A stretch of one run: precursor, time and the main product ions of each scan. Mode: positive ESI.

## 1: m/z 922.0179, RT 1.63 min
922.015 / 1000
301.074 / 157
677.961 / 131
303.202 / 80
302.092 / 79
789.983 / 72
644.007 / 71
766.688 / 48

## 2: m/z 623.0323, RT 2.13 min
623.032 / 1000
540.006 / 972
477.988 / 363
558.015 / 331
475.993 / 240
455.986 / 219
393.968 / 202
415.974 / 143
413.974 / 130
331.953 / 124

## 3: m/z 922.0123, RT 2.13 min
922.018 / 1000
301.067 / 133
664.718 / 55
613.787 / 44
104.075 / 43
663.798 / 43

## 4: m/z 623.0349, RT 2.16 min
623.032 / 1000
540.007 / 998
558.019 / 355
477.989 / 352
475.992 / 243
393.973 / 243
455.986 / 214
415.975 / 173
541.010 / 147
413.976 / 140

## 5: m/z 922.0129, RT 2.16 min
922.005 / 1000
301.073 / 86
693.007 / 61
301.132 / 57
299.079 / 54
766.170 / 54

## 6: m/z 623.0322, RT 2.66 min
540.006 / 1000
623.032 / 797
477.989 / 347
558.018 / 315
475.994 / 223
393.970 / 202
455.986 / 173
415.970 / 126
541.006 / 104
413.979 / 102

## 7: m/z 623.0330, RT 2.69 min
540.006 / 1000
623.034 / 946
477.993 / 399
558.016 / 354
393.971 / 272
475.993 / 235
455.989 / 223
413.975 / 184
415.971 / 175
541.007 / 124

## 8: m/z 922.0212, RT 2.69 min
301.074 / 1000
922.022 / 834
302.078 / 149
303.077 / 97
643.998 / 94
644.052 / 44
211.066 / 39
327.231 / 39
573.241 / 38

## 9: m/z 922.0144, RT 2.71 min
922.022 / 1000
301.072 / 420
302.075 / 108
790.001 / 43
697.821 / 38
338.216 / 36
163.036 / 35

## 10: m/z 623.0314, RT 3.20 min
540.005 / 1000
623.031 / 833
477.988 / 420
558.019 / 322
393.972 / 264
475.994 / 254
455.991 / 219
413.975 / 216
415.972 / 179
541.008 / 139

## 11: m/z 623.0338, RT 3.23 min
540.006 / 1000
623.030 / 954
477.989 / 358
558.016 / 318
455.987 / 233
475.995 / 227
393.972 / 207
415.974 / 162
541.009 / 151
413.980 / 146

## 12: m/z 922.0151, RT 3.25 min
922.011 / 1000
604.259 / 98
789.963 / 71
592.264 / 63
677.951 / 53
746.663 / 53
185.182 / 47
644.023 / 46
461.264 / 43

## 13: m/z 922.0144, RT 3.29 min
922.015 / 1000
592.256 / 128
305.135 / 60
248.079 / 55
836.152 / 51
741.169 / 47
650.296 / 45

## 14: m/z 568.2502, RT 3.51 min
496.213 / 1000
148.004 / 705
514.190 / 308
514.235 / 271
218.005 / 247
279.215 / 235
552.249 / 228
280.215 / 214
331.202 / 212
497.209 / 212

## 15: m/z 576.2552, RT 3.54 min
576.256 / 1000
574.232 / 57
126.022 / 42
570.250 / 39
511.340 / 39
462.250 / 34
142.944 / 33
323.104 / 33
239.124 / 32
335.213 / 32

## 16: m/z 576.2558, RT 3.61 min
576.258 / 1000
574.240 / 100
493.311 / 85
478.294 / 55
201.164 / 45
211.151 / 42
139.075 / 42
189.166 / 42
142.941 / 39
495.268 / 39

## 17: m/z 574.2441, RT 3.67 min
574.236 / 1000
169.989 / 99
493.309 / 69
538.203 / 65
475.284 / 61
279.205 / 57
149.134 / 42
323.242 / 41
571.239 / 41
494.324 / 37

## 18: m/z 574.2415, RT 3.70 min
574.242 / 1000
538.229 / 36
520.219 / 32
534.241 / 30
337.259 / 29
492.217 / 27
107.090 / 26
572.198 / 26
516.237 / 25
323.240 / 23

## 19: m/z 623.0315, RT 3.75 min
623.033 / 1000
540.006 / 994
477.989 / 367
558.018 / 354
475.997 / 244
393.970 / 196
455.985 / 194
415.971 / 150
331.954 / 150
413.976 / 133

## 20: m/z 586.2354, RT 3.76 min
586.238 / 1000
148.003 / 249
568.218 / 205
584.220 / 150
281.234 / 135
504.234 / 112
253.177 / 99
237.166 / 74
159.116 / 67
536.294 / 66

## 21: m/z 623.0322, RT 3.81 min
540.005 / 1000
623.031 / 977
477.990 / 376
558.019 / 353
475.995 / 243
393.971 / 228
455.988 / 202
415.973 / 155
413.978 / 147
541.011 / 135

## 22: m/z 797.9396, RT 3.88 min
478.261 / 1000
479.265 / 297
496.272 / 295
514.282 / 209
532.293 / 121
480.262 / 93
497.276 / 92
515.287 / 65
460.251 / 60
533.294 / 39

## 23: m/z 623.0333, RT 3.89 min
540.005 / 1000
623.032 / 990
477.990 / 378
558.017 / 325
393.970 / 232
475.992 / 211
455.987 / 203
413.978 / 153
415.973 / 142
541.009 / 109

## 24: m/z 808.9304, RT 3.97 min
554.276 / 1000
478.261 / 864
479.263 / 308
555.278 / 254
496.273 / 247
514.279 / 184
536.267 / 175
532.290 / 110
480.263 / 96
497.275 / 96

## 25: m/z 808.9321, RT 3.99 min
478.261 / 1000
554.275 / 969
555.280 / 304
496.273 / 295
479.265 / 275
536.266 / 204
514.281 / 179
532.297 / 150
556.279 / 128
480.266 / 86

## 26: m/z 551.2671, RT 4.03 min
500.243 / 1000
478.261 / 950
518.255 / 839
536.267 / 719
148.004 / 464
479.267 / 310
516.211 / 199
480.262 / 154
534.222 / 135
335.239 / 121

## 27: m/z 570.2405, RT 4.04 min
570.240 / 1000
552.232 / 129
553.236 / 31
518.269 / 20
516.221 / 19
506.221 / 18
524.249 / 17
534.224 / 17
262.076 / 13
199.993 / 13

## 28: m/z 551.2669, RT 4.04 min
500.244 / 1000
478.262 / 833
518.255 / 812
536.265 / 702
148.005 / 454
479.264 / 229
516.203 / 169
534.224 / 150
307.241 / 123
460.247 / 117

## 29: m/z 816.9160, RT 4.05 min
478.260 / 1000
554.275 / 540
479.260 / 205
555.273 / 194
496.266 / 173
576.249 / 165
460.257 / 155
514.286 / 149
480.258 / 113
536.252 / 109

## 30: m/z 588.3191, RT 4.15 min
305.100 / 1000
281.229 / 296
306.103 / 145
251.180 / 144
126.024 / 140
253.194 / 121
498.270 / 77
199.150 / 73
534.299 / 72
145.104 / 71

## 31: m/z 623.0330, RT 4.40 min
623.033 / 1000
540.006 / 925
477.988 / 376
558.017 / 331
393.970 / 198
455.986 / 193
475.993 / 186
413.976 / 131
541.010 / 121
415.972 / 101

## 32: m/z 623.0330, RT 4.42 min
540.006 / 1000
623.033 / 880
477.988 / 344
558.017 / 321
475.992 / 253
393.972 / 238
455.986 / 218
413.977 / 152
331.951 / 125
415.972 / 112

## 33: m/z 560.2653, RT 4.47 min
560.265 / 1000
558.237 / 44
557.257 / 27
524.233 / 26
554.226 / 21
169.980 / 20
215.178 / 18
192.113 / 17
502.246 / 16
339.152 / 15

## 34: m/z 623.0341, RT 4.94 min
540.006 / 1000
623.036 / 917
477.987 / 396
558.020 / 293
475.991 / 262
455.987 / 216
393.970 / 215
415.973 / 194
413.975 / 136
331.952 / 125

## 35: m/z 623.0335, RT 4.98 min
540.005 / 1000
623.031 / 937
477.988 / 432
558.020 / 309
475.994 / 251
393.971 / 225
455.990 / 204
413.974 / 147
331.952 / 146
415.973 / 142

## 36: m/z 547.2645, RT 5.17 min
142.938 / 1000
547.261 / 189
511.302 / 120
427.317 / 87
428.316 / 72
144.938 / 67
121.101 / 57
512.304 / 57
114.106 / 55
158.041 / 51

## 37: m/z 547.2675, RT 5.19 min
142.940 / 1000
547.274 / 132
144.933 / 109
427.312 / 76
511.267 / 66
142.910 / 62
160.952 / 58
511.300 / 57
142.870 / 52
544.359 / 50

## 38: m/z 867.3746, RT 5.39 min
453.167 / 1000
454.170 / 240
455.161 / 131
437.190 / 72
245.078 / 40
454.105 / 33

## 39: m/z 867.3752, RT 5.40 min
453.167 / 1000
454.173 / 239
245.077 / 108
455.163 / 93
453.081 / 71
437.194 / 70

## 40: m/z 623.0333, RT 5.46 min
540.006 / 1000
623.035 / 883
477.986 / 408
558.018 / 345
393.969 / 271
475.993 / 249
455.986 / 221
415.969 / 187
413.979 / 170
331.957 / 123

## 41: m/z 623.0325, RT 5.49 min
540.006 / 1000
623.032 / 829
477.989 / 401
558.018 / 369
393.971 / 250
475.993 / 222
455.988 / 190
413.976 / 150
331.954 / 146
415.973 / 137

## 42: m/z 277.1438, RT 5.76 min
203.071 / 1000
185.061 / 345
204.074 / 160
141.071 / 67
186.064 / 55
155.053 / 40
221.081 / 38
129.070 / 32
185.012 / 25

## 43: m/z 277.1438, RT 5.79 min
203.071 / 1000
185.061 / 320
204.073 / 109
141.070 / 59
186.067 / 42
129.069 / 34
155.050 / 30
205.076 / 20

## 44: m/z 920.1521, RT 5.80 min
299.126 / 1000
300.126 / 245
301.141 / 52
317.145 / 28
864.423 / 23
299.028 / 22
644.003 / 21

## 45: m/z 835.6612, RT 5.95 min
509.085 / 1000
509.587 / 667
518.090 / 475
364.061 / 331
518.593 / 298
510.089 / 249
373.066 / 211
519.097 / 104
355.055 / 96
529.601 / 68

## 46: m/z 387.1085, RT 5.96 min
327.076 / 1000
328.080 / 172
233.036 / 161
153.070 / 94
251.046 / 88
229.101 / 39
152.063 / 37
228.093 / 32
215.026 / 25
329.081 / 24

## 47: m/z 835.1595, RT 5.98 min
509.086 / 1000
509.588 / 603
518.091 / 462
364.061 / 303
518.594 / 280
510.089 / 202
373.067 / 200
519.096 / 89
355.055 / 85
529.600 / 56

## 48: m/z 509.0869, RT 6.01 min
327.073 / 1000
364.061 / 633
346.056 / 368
401.034 / 342
343.023 / 329
325.019 / 315
373.065 / 267
355.052 / 262
328.086 / 175
248.987 / 165

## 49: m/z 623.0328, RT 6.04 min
540.006 / 1000
623.031 / 975
558.017 / 324
477.986 / 319
475.992 / 211
393.970 / 207
455.986 / 196
415.975 / 144
299.122 / 133
331.953 / 127

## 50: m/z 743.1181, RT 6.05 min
349.059 / 1000
350.063 / 183
327.074 / 112
367.070 / 45
351.071 / 26
390.080 / 23

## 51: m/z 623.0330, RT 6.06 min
540.007 / 1000
623.034 / 904
477.989 / 379
558.015 / 299
393.967 / 214
475.995 / 188
455.986 / 159
413.980 / 153
415.970 / 142
541.013 / 137

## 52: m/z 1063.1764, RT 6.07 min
429.040 / 1000
430.041 / 155
411.029 / 148
447.053 / 91
349.057 / 78
452.060 / 59
738.109 / 37
431.051 / 36
737.102 / 36
412.032 / 30

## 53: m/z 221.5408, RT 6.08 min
149.027 / 1000
194.958 / 569
205.044 / 229
212.956 / 208
178.106 / 197

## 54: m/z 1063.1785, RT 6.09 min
429.041 / 1000
430.037 / 187
411.032 / 162
349.060 / 101
447.057 / 87
737.092 / 45
452.017 / 42
452.052 / 36
350.050 / 32
412.031 / 29

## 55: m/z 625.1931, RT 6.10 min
622.029 / 1000
299.124 / 568
623.033 / 322
540.006 / 187
349.058 / 113
300.127 / 110
558.021 / 75
245.076 / 71
477.989 / 69
297.107 / 68

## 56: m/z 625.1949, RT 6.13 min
622.029 / 1000
299.125 / 697
623.032 / 425
540.004 / 222
245.078 / 192
300.128 / 144
349.060 / 120
477.988 / 103
558.025 / 84
475.993 / 80

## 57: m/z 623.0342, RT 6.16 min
540.005 / 1000
623.033 / 868
299.125 / 473
477.990 / 445
558.018 / 298
475.992 / 265
455.986 / 230
393.972 / 201
415.976 / 163
541.010 / 155

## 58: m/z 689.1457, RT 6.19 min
363.073 / 1000
349.058 / 707
365.136 / 246
364.077 / 192
350.062 / 146
365.077 / 47
366.132 / 36
367.065 / 34
381.087 / 31

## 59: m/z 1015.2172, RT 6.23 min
349.058 / 1000
363.074 / 786
350.062 / 192
364.078 / 157
367.068 / 45
381.083 / 25
365.081 / 25
390.089 / 20

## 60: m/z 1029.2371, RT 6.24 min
363.074 / 1000
349.060 / 302
364.077 / 204
350.060 / 58
381.087 / 28
404.095 / 27
365.074 / 24

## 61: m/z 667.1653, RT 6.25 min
327.077 / 1000
341.092 / 474
342.091 / 123
328.079 / 115
349.055 / 45
341.167 / 45
343.221 / 43
337.110 / 40
326.993 / 36
233.034 / 28

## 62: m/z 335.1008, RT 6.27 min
149.025 / 1000
167.030 / 126
299.127 / 112
150.027 / 103
203.072 / 83
277.143 / 56
171.006 / 51
148.990 / 49
149.128 / 49
245.075 / 48

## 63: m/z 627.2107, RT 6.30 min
301.140 / 1000
302.143 / 195
349.059 / 166
350.058 / 25

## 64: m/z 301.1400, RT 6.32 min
301.137 / 1000
271.090 / 102
229.009 / 43
167.059 / 36
171.058 / 33
245.074 / 33
215.026 / 29
204.980 / 28
215.001 / 28
138.057 / 24

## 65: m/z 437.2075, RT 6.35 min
297.064 / 1000
353.125 / 413
195.014 / 396
315.075 / 385
241.002 / 357
409.189 / 321
271.085 / 230
427.070 / 218
371.006 / 175
283.086 / 151

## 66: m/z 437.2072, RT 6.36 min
297.063 / 1000
315.073 / 472
195.013 / 402
353.127 / 400
409.188 / 363
241.002 / 363
271.084 / 307
427.072 / 198
371.008 / 181
204.020 / 146

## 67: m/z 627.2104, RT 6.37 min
301.139 / 1000
302.143 / 182
349.058 / 132
350.065 / 29
303.145 / 20

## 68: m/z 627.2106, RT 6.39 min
301.139 / 1000
302.143 / 181
349.058 / 138
350.062 / 33

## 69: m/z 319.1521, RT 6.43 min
271.084 / 1000
297.063 / 472
241.001 / 347
215.025 / 296
315.074 / 219
253.077 / 213
167.061 / 189
298.068 / 186
259.016 / 140
271.038 / 123

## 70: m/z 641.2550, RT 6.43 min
297.065 / 1000
381.122 / 747
301.137 / 722
315.075 / 433
313.177 / 266
271.085 / 200
302.139 / 119
272.090 / 115
382.117 / 102
298.065 / 98

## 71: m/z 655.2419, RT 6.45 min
301.140 / 1000
377.092 / 237
302.143 / 172
327.078 / 134
378.087 / 65
328.085 / 36

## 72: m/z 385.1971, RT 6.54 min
327.079 / 1000
233.036 / 195
251.049 / 133
328.084 / 130
327.022 / 125
245.076 / 95
153.072 / 95
326.981 / 37
215.025 / 36
245.043 / 36

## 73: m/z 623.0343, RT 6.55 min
301.140 / 1000
540.007 / 492
623.034 / 417
477.988 / 237
558.018 / 175
349.059 / 146
475.993 / 143
393.970 / 141
413.977 / 121
327.079 / 121

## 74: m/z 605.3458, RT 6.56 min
327.191 / 1000
328.197 / 200
301.139 / 129
329.201 / 46
325.196 / 27

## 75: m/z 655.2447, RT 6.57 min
327.192 / 1000
328.194 / 174
327.080 / 167
301.140 / 102
328.078 / 55
329.201 / 31
377.087 / 28
302.142 / 26
331.217 / 22

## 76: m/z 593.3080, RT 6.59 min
315.155 / 1000
301.140 / 526
316.158 / 218
302.141 / 93
245.078 / 48

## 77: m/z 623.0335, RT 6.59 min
301.140 / 1000
540.006 / 736
623.033 / 682
477.990 / 323
558.014 / 262
393.970 / 191
475.994 / 189
455.985 / 145
349.061 / 127
415.966 / 119

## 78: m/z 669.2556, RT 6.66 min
301.139 / 1000
391.097 / 305
327.077 / 249
302.138 / 156
392.109 / 120
328.085 / 64
341.266 / 57
393.102 / 50
302.107 / 49
303.148 / 42

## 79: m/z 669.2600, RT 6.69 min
301.141 / 1000
391.106 / 695
302.144 / 176
392.110 / 148
327.078 / 38
393.120 / 26

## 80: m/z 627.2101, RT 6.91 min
301.139 / 1000
302.144 / 169
349.059 / 144
350.061 / 33

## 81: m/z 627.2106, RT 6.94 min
301.140 / 1000
302.145 / 156
349.060 / 149
303.147 / 30
350.063 / 21

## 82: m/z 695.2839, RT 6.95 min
301.137 / 1000
417.122 / 478
417.074 / 128
302.136 / 125
226.959 / 113
184.075 / 99
349.050 / 97
415.254 / 73
414.225 / 67
415.216 / 65

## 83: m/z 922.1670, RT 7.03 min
301.142 / 1000
302.147 / 121
301.068 / 92
226.949 / 67
302.111 / 62
135.005 / 47
303.142 / 46
643.965 / 34
493.283 / 32
644.027 / 32

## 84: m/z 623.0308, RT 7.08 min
301.138 / 1000
540.004 / 900
623.032 / 884
558.016 / 403
343.187 / 331
477.988 / 309
393.967 / 259
475.994 / 246
455.988 / 239
413.975 / 159

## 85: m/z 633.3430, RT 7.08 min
301.141 / 1000
355.189 / 432
355.224 / 378
302.144 / 231
356.233 / 120
303.140 / 118
226.948 / 97
356.203 / 95
245.082 / 94
357.207 / 86

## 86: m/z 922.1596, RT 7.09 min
301.139 / 1000
302.141 / 239
302.117 / 113
644.016 / 109
789.984 / 94
350.090 / 68
344.861 / 63
576.256 / 60
270.981 / 59
299.198 / 59

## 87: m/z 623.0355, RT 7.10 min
301.141 / 1000
540.008 / 792
623.031 / 784
343.187 / 772
477.984 / 328
558.014 / 284
475.996 / 196
393.973 / 192
344.191 / 185
413.978 / 152

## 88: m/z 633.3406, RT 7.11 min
301.139 / 1000
355.221 / 609
302.144 / 251
245.079 / 125
356.185 / 85
226.951 / 81
353.205 / 71
353.269 / 70
356.222 / 66
184.078 / 52

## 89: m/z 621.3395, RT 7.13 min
540.007 / 1000
343.185 / 895
301.140 / 607
477.990 / 462
558.010 / 332
393.973 / 322
475.991 / 316
455.984 / 301
344.184 / 248
413.972 / 190

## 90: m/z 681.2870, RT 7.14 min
355.223 / 1000
401.231 / 318
356.225 / 168
353.269 / 74
349.051 / 73
402.211 / 72
301.137 / 41
357.205 / 38
302.148 / 32
400.221 / 29

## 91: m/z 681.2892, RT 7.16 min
355.222 / 1000
356.228 / 277
401.233 / 198
349.056 / 129
301.118 / 84
301.141 / 65
402.237 / 64
401.180 / 54
349.207 / 52
373.220 / 49

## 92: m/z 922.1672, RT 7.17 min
301.141 / 1000
302.141 / 181
301.066 / 46
644.022 / 38
310.926 / 36
516.105 / 35
158.936 / 35

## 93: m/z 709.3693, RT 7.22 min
431.216 / 1000
432.221 / 295
431.150 / 270
301.141 / 146
325.212 / 123
431.068 / 109
433.247 / 78
226.953 / 77
432.162 / 75
349.214 / 74

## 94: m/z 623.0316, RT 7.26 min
540.003 / 1000
623.033 / 804
301.141 / 714
477.990 / 396
558.018 / 292
393.970 / 269
475.987 / 222
415.976 / 212
455.982 / 207
351.962 / 155

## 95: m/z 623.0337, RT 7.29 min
540.007 / 1000
623.032 / 931
301.140 / 544
477.987 / 455
558.014 / 335
393.972 / 314
475.993 / 223
541.010 / 169
455.988 / 168
413.975 / 146

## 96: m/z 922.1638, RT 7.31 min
301.138 / 1000
302.145 / 229
644.000 / 50
378.918 / 46
226.941 / 45
644.041 / 37
337.241 / 31
776.615 / 31
367.041 / 30
134.990 / 29

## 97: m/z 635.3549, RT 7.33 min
357.203 / 1000
301.139 / 849
358.208 / 313
245.081 / 179
302.143 / 88
189.017 / 58
226.954 / 55
355.220 / 53
135.005 / 49
355.192 / 47

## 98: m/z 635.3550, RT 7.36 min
357.198 / 1000
301.141 / 816
245.080 / 675
358.208 / 301
358.151 / 118
302.147 / 101
226.952 / 100
171.007 / 62
246.076 / 58
359.219 / 57

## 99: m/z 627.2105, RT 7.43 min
301.141 / 1000
302.143 / 197
349.059 / 142
350.062 / 33
624.035 / 31

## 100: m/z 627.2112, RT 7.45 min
301.140 / 1000
302.142 / 204
349.058 / 134
350.060 / 27
624.028 / 23
303.148 / 21
350.031 / 21

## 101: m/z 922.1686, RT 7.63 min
301.139 / 1000
302.142 / 176
310.931 / 107
270.977 / 102
200.949 / 85
184.076 / 80
378.912 / 78
303.146 / 78
310.896 / 63
301.074 / 60

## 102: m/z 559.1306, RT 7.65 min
559.131 / 1000
301.050 / 10
223.063 / 8
357.058 / 8
225.062 / 7
283.145 / 5
300.054 / 5
553.537 / 5

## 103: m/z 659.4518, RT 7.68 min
301.138 / 1000
184.074 / 446
302.140 / 171
301.072 / 51
301.202 / 51
383.263 / 50
381.299 / 43
381.229 / 38
200.954 / 38
185.078 / 36

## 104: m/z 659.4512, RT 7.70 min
301.139 / 1000
184.074 / 730
301.076 / 149
302.142 / 145
385.232 / 109
200.955 / 106
381.237 / 95
383.260 / 93
381.295 / 73
332.149 / 69

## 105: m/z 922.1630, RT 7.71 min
301.139 / 1000
302.146 / 312
158.963 / 114
378.916 / 104
200.952 / 102
226.952 / 94
446.886 / 62
582.890 / 62
301.058 / 61
644.018 / 61

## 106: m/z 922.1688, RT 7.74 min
301.140 / 1000
302.132 / 145
378.914 / 68
226.950 / 60
158.966 / 46
446.894 / 45
303.141 / 44
582.871 / 44
584.862 / 44
548.841 / 35

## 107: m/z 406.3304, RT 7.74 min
184.076 / 1000
264.271 / 565
125.000 / 203
265.267 / 128
185.076 / 124
134.986 / 62
244.911 / 49
210.210 / 43
379.264 / 43

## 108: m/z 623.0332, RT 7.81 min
540.003 / 1000
623.033 / 791
301.139 / 426
477.987 / 408
558.019 / 348
415.972 / 231
475.994 / 224
393.972 / 216
413.972 / 164
455.985 / 149

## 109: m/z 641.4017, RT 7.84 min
301.142 / 1000
363.250 / 954
251.124 / 248
364.252 / 230
302.144 / 200
139.002 / 53
303.153 / 45
364.188 / 44
365.259 / 37
404.277 / 33

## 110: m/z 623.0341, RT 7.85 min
540.006 / 1000
623.030 / 747
301.142 / 358
477.995 / 340
558.017 / 250
475.995 / 193
393.970 / 188
455.986 / 187
415.968 / 165
331.950 / 119

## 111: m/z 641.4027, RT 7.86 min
301.139 / 1000
363.246 / 832
302.131 / 272
364.245 / 258
251.126 / 254
363.203 / 200
244.985 / 132
139.001 / 111
158.971 / 67
200.947 / 64

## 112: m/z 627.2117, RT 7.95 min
301.139 / 1000
349.060 / 143
302.143 / 128
226.956 / 29
303.145 / 23

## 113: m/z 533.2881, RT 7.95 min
533.286 / 1000
245.077 / 198
215.144 / 94
177.093 / 83
477.230 / 74
159.085 / 53
200.948 / 53
131.087 / 51
478.225 / 40
145.104 / 35

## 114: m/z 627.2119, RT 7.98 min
301.140 / 1000
302.142 / 157
349.059 / 118
350.056 / 30
303.141 / 26
624.028 / 26

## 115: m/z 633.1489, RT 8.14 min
633.148 / 1000
226.955 / 6

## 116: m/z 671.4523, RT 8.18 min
184.074 / 1000
393.294 / 916
301.133 / 272
394.300 / 197
200.948 / 117
413.263 / 76
281.174 / 69
349.064 / 65
246.078 / 61
395.281 / 59

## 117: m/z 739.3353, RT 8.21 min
413.263 / 1000
414.265 / 250
301.140 / 199
349.056 / 83
413.172 / 73
302.143 / 36
415.273 / 35
189.011 / 31

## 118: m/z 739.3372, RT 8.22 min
413.264 / 1000
414.266 / 288
301.135 / 227
349.062 / 84
189.016 / 52
200.951 / 50
413.166 / 49
415.273 / 48
302.146 / 45
171.003 / 37

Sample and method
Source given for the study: animalia
Mass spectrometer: maXis
Preparation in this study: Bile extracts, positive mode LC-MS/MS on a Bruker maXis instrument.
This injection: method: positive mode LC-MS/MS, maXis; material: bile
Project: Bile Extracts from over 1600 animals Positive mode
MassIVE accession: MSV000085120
